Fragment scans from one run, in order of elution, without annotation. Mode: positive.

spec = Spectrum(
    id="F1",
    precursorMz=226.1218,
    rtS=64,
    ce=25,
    productMz=[166.065,167.068,183.091,184.095,211.122],
    ab=[16,23,32,91,100]
)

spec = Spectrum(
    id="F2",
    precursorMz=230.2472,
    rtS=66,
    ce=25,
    productMz=[212.237,230.247],
    ab=[2,100]
)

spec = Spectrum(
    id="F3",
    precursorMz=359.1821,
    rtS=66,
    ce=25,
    productMz=[317.136,359.182],
    ab=[1,100]
)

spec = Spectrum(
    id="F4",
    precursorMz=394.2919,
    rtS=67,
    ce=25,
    productMz=[80.948,89.059,90.977,96.922,120.003,122.924,134.018,135.003,195.123,200.037,218.019,220.807,298.935,316.947,366.923,376.256,377.262],
    ab=[3,2,3,2,2,4,2,2,4,2,2,1,6,2,2,2,100]
)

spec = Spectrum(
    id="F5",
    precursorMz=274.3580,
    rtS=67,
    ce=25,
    productMz=[88.076,106.086,256.263],
    ab=[51,60,100]
)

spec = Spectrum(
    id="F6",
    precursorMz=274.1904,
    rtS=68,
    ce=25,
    productMz=[88.076,106.087,256.263],
    ab=[52,63,100]
)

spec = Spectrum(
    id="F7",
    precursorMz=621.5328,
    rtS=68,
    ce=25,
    productMz=[621.534],
    ab=[100]
)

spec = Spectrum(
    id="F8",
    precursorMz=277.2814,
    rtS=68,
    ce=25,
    productMz=[135.116,179.143,259.205,259.272,277.282],
    ab=[1,1,1,1,100]
)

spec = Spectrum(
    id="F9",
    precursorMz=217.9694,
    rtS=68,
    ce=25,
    productMz=[85.029,88.076,106.086,139.122,153.937,156.073,159.065,174.084,200.200,201.111],
    ab=[46,54,65,60,36,72,45,45,100,46]
)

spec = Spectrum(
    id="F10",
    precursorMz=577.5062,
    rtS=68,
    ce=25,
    productMz=[95.086,577.507],
    ab=[1,100]
)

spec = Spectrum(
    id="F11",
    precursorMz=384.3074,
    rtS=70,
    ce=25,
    productMz=[384.307],
    ab=[100]
)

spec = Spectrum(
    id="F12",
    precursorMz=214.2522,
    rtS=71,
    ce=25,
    productMz=[95.086,198.097,214.252],
    ab=[1,2,100]
)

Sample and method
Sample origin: Homo sapiens
Acquired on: ABI Sciex 6600 TripleTOF
Study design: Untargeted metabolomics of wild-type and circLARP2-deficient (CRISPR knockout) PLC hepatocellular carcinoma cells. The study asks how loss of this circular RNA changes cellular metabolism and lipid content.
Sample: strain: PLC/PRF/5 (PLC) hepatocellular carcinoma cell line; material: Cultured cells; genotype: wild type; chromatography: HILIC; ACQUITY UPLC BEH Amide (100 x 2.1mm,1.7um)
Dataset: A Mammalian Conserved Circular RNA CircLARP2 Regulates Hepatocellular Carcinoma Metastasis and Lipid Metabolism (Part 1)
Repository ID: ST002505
